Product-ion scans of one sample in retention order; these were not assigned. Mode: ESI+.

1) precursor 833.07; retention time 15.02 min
89.15:7 91.15:9 133.22:9 146.85:7 149.19:19 167.22:11 173.54:10 177.29:7 221.30:28 225.27:16 239.33:49 281.33:19 285.29:28 299.36:53 300.36:17 345.32:14 355.42:100 356.42:51 359.38:23 360.39:7 415.45:9 416.45:9 419.41:9 429.51:10 503.61:9 504.61:7 749.24:33 833.46:16

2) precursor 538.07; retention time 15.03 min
173.54:4 281.57:33 282.56:100 283.56:23 299.60:35 300.61:8 538.07:29

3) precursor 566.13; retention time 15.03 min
100.14:3 101.99:3 103.93:3 173.53:6 173.55:15 237.01:3 237.88:3 281.57:26 282.56:78 282.58:24 283.56:80 284.57:6 299.60:19 300.61:21 301.61:4 309.63:23 310.62:69 310.64:24 311.62:100 312.63:9 327.66:15 328.67:24 406.53:4 549.10:4 551.07:3

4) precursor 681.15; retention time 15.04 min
173.54:3 383.52:8 439.64:36 440.64:10 495.76:100 496.76:34 551.88:61 552.88:26 607.99:56 609.00:29 664.11:77 665.12:45

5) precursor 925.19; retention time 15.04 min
114.19:9 149.19:8 167.22:12 173.54:100 223.28:21 225.27:22 281.33:14 285.29:38 286.29:12 287.29:14 299.36:34 300.36:12 341.36:15 355.42:90 356.42:43 357.42:35 359.38:47 360.39:24 361.38:14 371.47:63 372.47:19 373.47:12 429.51:31 430.52:22 431.51:29 445.56:10 447.56:11 854.89:10

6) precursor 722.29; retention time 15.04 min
86.85:5 91.35:5 146.84:8 146.85:10 146.85:6 146.87:6 164.47:7 173.54:11 187.59:5 257.73:6 305.69:6 347.64:7 397.67:74 398.68:22 413.79:7 638.06:7 722.30:100 722.36:7

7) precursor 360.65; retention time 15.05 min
68.93:4 70.65:5 77.23:4 106.28:4 122.67:4 154.22:5 163.90:4 164.47:4 173.54:17 206.15:4 249.11:4 300.57:57 301.57:9 310.56:7 328.59:31 329.59:7 352.01:4 360.65:100

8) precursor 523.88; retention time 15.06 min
77.33:3 79.00:2 89.15:4 91.27:3 123.24:2 125.03:3 136.05:3 173.54:11 173.55:24 211.30:10 214.26:3 283.46:3 523.88:100 524.12:19

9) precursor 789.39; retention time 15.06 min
89.15:9 94.42:2 97.18:3 97.44:3 107.28:3 113.88:4 133.22:7 139.75:4 145.91:3 146.50:4 158.72:3 159.24:4 173.54:19 173.55:14 173.56:4 177.29:7 185.74:4 288.63:5 417.31:5 509.06:5 749.24:100 789.39:7

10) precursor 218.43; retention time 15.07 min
55.27:2 57.13:2 70.13:7 87.32:2 88.16:12 102.19:3 106.19:7 141.64:2 141.67:2 173.54:20 173.55:3 177.13:2 200.40:7 214.57:2 218.43:100

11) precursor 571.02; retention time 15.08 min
74.59:2 76.77:2 81.15:3 89.15:88 90.15:7 123.21:3 130.22:6 133.22:87 134.22:5 149.02:2 163.18:2 173.54:22 177.29:24 221.36:4 239.00:3 258.20:2 283.46:6 287.07:3 327.53:5 371.60:100 372.60:24 512.46:3 553.98:3 554.98:3 571.02:23

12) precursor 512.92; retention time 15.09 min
71.16:4 86.02:3 89.15:93 90.15:4 95.18:3 101.16:4 120.75:4 123.24:4 133.22:90 173.54:14 173.55:5 177.29:22 181.56:3 239.39:5 268.88:3 283.46:16 327.53:100 328.53:20 343.81:3 345.11:3 348.92:3 364.45:3 463.84:4 495.88:6 496.89:3 512.92:15

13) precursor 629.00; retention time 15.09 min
89.15:8 132.93:1 133.22:7 134.19:2 136.17:3 158.05:1 173.54:2 173.55:4 177.29:2 182.01:1 229.22:1 248.41:1 265.46:2 391.78:1 404.52:13 405.53:3 415.67:9 416.67:2 427.16:1 516.76:19 517.77:7 549.18:1 588.13:2 589.14:1 608.58:1 629.00:100 629.12:4

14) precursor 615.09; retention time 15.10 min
87.13:4 89.15:100 95.18:4 126.00:3 130.22:9 133.22:87 134.22:5 141.02:3 173.53:3 173.54:22 173.55:5 177.29:23 187.42:4 221.36:8 239.39:4 283.46:5 327.53:4 327.92:3 371.60:4 415.67:100 416.67:14 458.56:4 553.98:3 615.09:38

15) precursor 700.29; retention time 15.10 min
83.17:7 85.19:18 89.09:5 89.15:3 97.20:13 105.11:100 106.11:3 107.12:4 111.23:9 123.13:3 125.26:4 146.17:5 173.55:5 357.64:7 358.64:2 375.67:2 429.73:19 430.74:5 700.29:23

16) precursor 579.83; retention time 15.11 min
173.54:12 282.56:8 295.60:6 296.59:5 310.62:11 313.63:6 323.63:2 323.66:6 324.65:4 341.69:5 420.65:3 421.65:3 475.72:2 492.70:2 503.74:41 504.75:17 505.73:2 507.78:3 508.78:2 535.80:22 536.81:12 551.81:4 552.82:2 579.83:100 579.95:2 580.00:4 580.12:4 580.16:9

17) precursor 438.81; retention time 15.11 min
89.15:56 90.15:2 133.22:43 151.25:5 177.29:7 195.32:4 239.39:100 240.39:7 357.50:8 421.77:5

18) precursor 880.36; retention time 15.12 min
97.49:5 99.37:5 115.03:5 125.34:6 128.99:5 143.31:6 148.60:7 172.13:7 173.54:100 196.16:6 203.34:7 213.28:8 218.43:7 253.58:9 269.25:7 311.46:7 322.95:8 326.77:8 351.15:8 356.46:9 403.48:7 435.76:7 523.08:10 583.83:18 584.84:20 592.09:9 752.53:9 880.36:39

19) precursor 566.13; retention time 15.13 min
173.54:3 281.57:34 282.56:100 283.56:21 299.60:40 300.61:8 309.63:36 310.62:100 311.62:23 327.66:35 328.67:9 566.13:82

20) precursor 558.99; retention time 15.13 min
95.18:21 97.13:8 109.21:28 123.17:10 133.22:24 155.22:81 173.54:52 173.55:26 179.28:45 185.88:9 197.31:20 207.26:8 211.34:100 212.35:21 215.34:22 229.37:24 263.50:27 281.53:20 299.55:68 313.58:46 362.35:12 423.31:8

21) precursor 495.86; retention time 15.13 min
81.15:3 89.15:53 95.18:4 109.21:3 133.22:45 146.85:3 157.24:3 173.54:5 177.29:16 195.32:3 197.39:3 239.39:3 283.46:100 303.57:9 361.63:6 363.65:18 364.65:5 367.67:4 385.69:5 399.72:8 427.74:5 435.78:3 445.77:10 446.78:3 477.83:8 478.84:7 479.87:7 495.86:5

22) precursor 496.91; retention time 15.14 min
89.15:51 90.15:3 95.18:3 130.22:6 133.22:45 173.54:9 173.55:11 177.29:16 195.32:3 221.36:2 239.39:3 283.46:100 284.46:17 364.65:4 446.78:4 478.84:2 479.87:6 480.87:5 496.87:2 496.91:7

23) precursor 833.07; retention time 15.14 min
91.15:15 149.19:19 167.22:11 173.54:37 221.30:39 225.27:26 239.33:31 240.33:8 281.33:24 282.33:7 285.29:24 299.36:55 300.36:18 301.36:13 345.32:16 355.42:100 356.42:55 357.42:44 359.38:19 360.38:18 394.75:7 415.45:11 431.51:12 505.61:10 676.44:7 749.24:38 750.24:17 776.79:7

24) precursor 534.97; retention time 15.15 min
89.15:11 95.18:7 140.36:5 173.54:37 173.55:11 222.02:5 235.74:5 236.91:5 243.40:100 244.40:18 317.51:11 381.58:6 393.72:5 431.48:5 521.06:5 535.03:6

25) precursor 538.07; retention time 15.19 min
173.54:4 281.57:32 282.56:100 283.56:22 299.60:33 300.61:9 538.07:32

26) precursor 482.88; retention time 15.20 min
89.15:54 130.21:2 133.22:45 134.22:2 173.55:5 177.29:15 195.32:4 239.39:3 283.46:100 284.46:14 465.84:6 466.85:3 482.88:4

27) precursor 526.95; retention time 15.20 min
87.13:2 89.15:84 90.15:5 130.22:5 131.20:2 133.22:79 134.22:4 173.54:2 173.55:2 177.29:17 183.36:2 221.36:3 239.39:4 283.46:3 327.53:100 328.53:21 509.91:6 510.91:5 526.95:14

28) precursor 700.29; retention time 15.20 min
83.17:10 85.19:18 89.09:5 97.20:13 105.11:100 106.11:2 107.12:3 111.23:10 123.13:3 125.26:4 146.17:6 173.54:5 357.64:11 358.64:2 375.67:5 429.73:25 430.74:9 700.29:35

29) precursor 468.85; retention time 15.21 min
71.16:2 85.19:2 87.13:2 89.15:88 90.15:4 130.22:4 133.22:56 134.22:3 173.54:5 173.55:2 173.55:2 177.29:17 195.32:5 239.39:11 283.46:100 284.46:12 451.81:7 452.82:5 468.85:6

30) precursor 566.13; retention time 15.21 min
173.54:2 281.57:29 282.56:100 283.56:20 299.60:31 300.61:7 309.63:30 310.62:95 311.62:22 327.66:27 328.67:7 566.13:56

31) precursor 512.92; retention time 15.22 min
71.16:3 87.13:4 89.15:79 90.15:3 93.92:2 95.18:3 133.22:80 134.22:7 161.13:3 173.54:12 173.55:3 177.29:23 221.36:4 239.38:3 283.46:14 292.05:2 327.53:100 328.53:22 368.46:3 495.88:9 496.89:4 512.93:15

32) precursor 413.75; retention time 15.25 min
65.55:4 97.20:5 108.88:4 123.20:4 130.99:5 138.86:5 141.23:6 153.06:5 156.71:5 168.10:4 168.81:4 173.27:49 173.54:43 174.27:5 175.29:30 185.75:5 191.30:100 192.30:13 215.36:6 227.37:6 241.40:7 308.60:26 392.25:4 395.72:64 396.73:16 413.70:8 413.75:86

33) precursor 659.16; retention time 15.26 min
84.76:6 87.13:8 87.37:6 89.15:85 93.80:6 98.01:6 108.04:7 109.48:7 121.68:7 129.45:6 133.22:100 142.94:6 150.93:6 156.73:6 173.54:7 173.55:35 175.27:10 177.29:22 181.60:6 201.21:6 281.75:6 334.80:6 336.54:8 367.72:7 459.74:76 460.74:14 614.09:14 659.16:47

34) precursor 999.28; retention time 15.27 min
106.49:5 107.92:5 113.67:5 115.47:5 118.15:6 123.43:5 127.94:6 133.50:5 173.54:100 173.55:29 182.21:8 225.27:6 240.50:7 241.01:8 249.91:9 260.35:8 279.11:8 285.29:9 299.36:18 319.60:8 356.42:19 357.42:9 361.38:10 415.22:9 443.81:9 797.87:10 882.01:9

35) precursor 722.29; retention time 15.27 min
82.01:4 101.34:4 103.28:5 123.99:5 133.22:5 173.54:6 173.55:32 273.50:4 397.67:63 398.68:20 406.75:4 565.38:4 615.14:5 682.95:4 722.22:4 722.30:100

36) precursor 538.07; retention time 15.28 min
71.16:8 85.19:4 103.18:4 173.54:9 173.55:5 281.57:27 282.56:81 282.58:28 283.56:100 284.57:10 285.56:3 289.16:2 299.60:22 300.61:30 301.61:5 521.05:3 521.96:3 522.96:2

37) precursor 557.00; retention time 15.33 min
85.19:4 89.15:100 90.15:6 95.18:4 96.09:4 130.22:5 133.22:97 134.22:7 154.17:4 173.54:21 177.29:29 192.70:4 221.36:8 227.43:7 267.74:3 283.46:7 327.53:12 371.60:88 372.60:24 403.81:3 425.33:3 539.95:10 540.96:4 556.99:24

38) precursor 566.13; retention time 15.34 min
281.57:34 282.56:96 283.56:20 299.60:34 300.61:7 309.63:35 310.62:100 311.62:23 327.66:33 328.67:8 548.10:2 566.13:84

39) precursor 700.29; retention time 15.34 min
83.17:9 85.19:17 89.09:6 97.20:12 105.11:100 106.11:2 107.12:3 111.23:9 123.13:4 125.26:3 146.17:2 173.54:3 357.64:6 375.67:5 429.73:20 430.74:6 700.29:27

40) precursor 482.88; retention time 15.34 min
89.15:68 130.22:9 133.22:53 134.22:4 173.54:11 177.29:15 195.32:5 239.39:5 283.46:100 284.46:16 465.84:7 482.88:8

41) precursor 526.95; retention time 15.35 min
89.15:62 90.15:3 130.21:2 133.22:58 134.22:3 173.54:3 173.54:15 177.29:17 221.36:3 239.39:3 283.46:5 327.53:100 328.53:18 509.91:4 510.91:4 526.95:15

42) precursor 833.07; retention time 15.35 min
91.15:10 114.19:5 149.19:14 167.22:13 173.54:5 221.30:23 225.27:19 239.33:28 281.33:15 285.29:19 286.29:4 295.40:4 299.36:58 300.36:14 345.32:16 355.42:100 356.42:39 359.38:17 360.39:10 415.45:10 416.45:5 419.41:7 429.51:11 430.52:7 503.61:5 504.61:8 577.70:4 749.24:12

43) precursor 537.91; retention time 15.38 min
173.54:2 225.33:10 281.57:33 282.56:94 283.56:11 299.60:33 300.61:4 313.58:2 537.91:100 538.07:36

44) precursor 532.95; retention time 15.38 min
71.16:6 83.17:7 97.20:14 107.19:5 109.21:6 125.22:25 151.25:7 171.27:8 173.54:12 189.30:9 203.33:18 227.35:16 259.41:60 260.41:9 313.58:100 314.59:26 484.85:3 497.88:80 498.88:40 532.92:2

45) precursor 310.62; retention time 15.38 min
59.11:5 69.99:4 81.67:5 84.45:5 89.50:5 99.31:4 117.15:5 123.61:5 135.18:24 146.84:5 146.85:7 146.86:5 161.26:30 173.54:10 188.20:5 221.28:5 232.34:5 291.33:4 310.55:12 310.62:100

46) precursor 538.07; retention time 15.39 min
173.54:2 225.33:7 281.57:37 282.56:100 283.56:22 299.60:40 300.61:9 537.91:95 538.07:33

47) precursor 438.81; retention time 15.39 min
89.15:47 133.22:42 151.25:4 173.54:7 177.29:8 195.32:5 239.39:100 240.39:8 357.50:11 421.77:5

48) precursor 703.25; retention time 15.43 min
81.15:3 89.15:6 95.18:3 107.10:2 109.21:3 133.22:6 173.54:10 228.46:17 229.46:2 266.55:17 267.55:3 269.53:2 284.58:31 285.58:7 302.61:7 476.96:5 477.96:2 494.99:100 495.99:47 503.81:4 513.02:55 514.02:28 685.22:3 703.24:2

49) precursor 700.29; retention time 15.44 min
83.17:7 85.19:19 89.09:5 97.20:13 105.11:100 106.11:3 107.12:2 111.23:8 125.26:4 146.17:7 357.64:8 375.67:3 429.73:23 430.74:8 700.29:29

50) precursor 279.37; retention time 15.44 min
65.97:1 77.09:1 110.04:1 139.10:1 167.26:1 173.54:1 173.55:2 176.07:1 200.86:1 201.25:10 219.27:33 220.28:1 273.16:1 279.37:100 279.49:2

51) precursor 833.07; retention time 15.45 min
91.15:6 114.19:8 167.22:15 173.54:9 190.26:11 225.27:14 239.33:44 240.33:7 285.29:18 299.36:63 300.36:13 303.32:5 322.40:12 355.42:100 356.42:45 359.38:18 360.39:8 373.45:11 382.42:5 415.45:11 416.45:6 419.41:11 429.51:10 430.51:5 503.61:7 504.61:7 726.26:5 749.24:12

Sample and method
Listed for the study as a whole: Synechococcus, environmental samples
MS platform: Orbitrap ID-X
Method: Orbitrap ID-X, positive mode, MS2
Extract: PPL solid-phase extraction
Study: DOM Interlab-LCMS 2021 - lab13
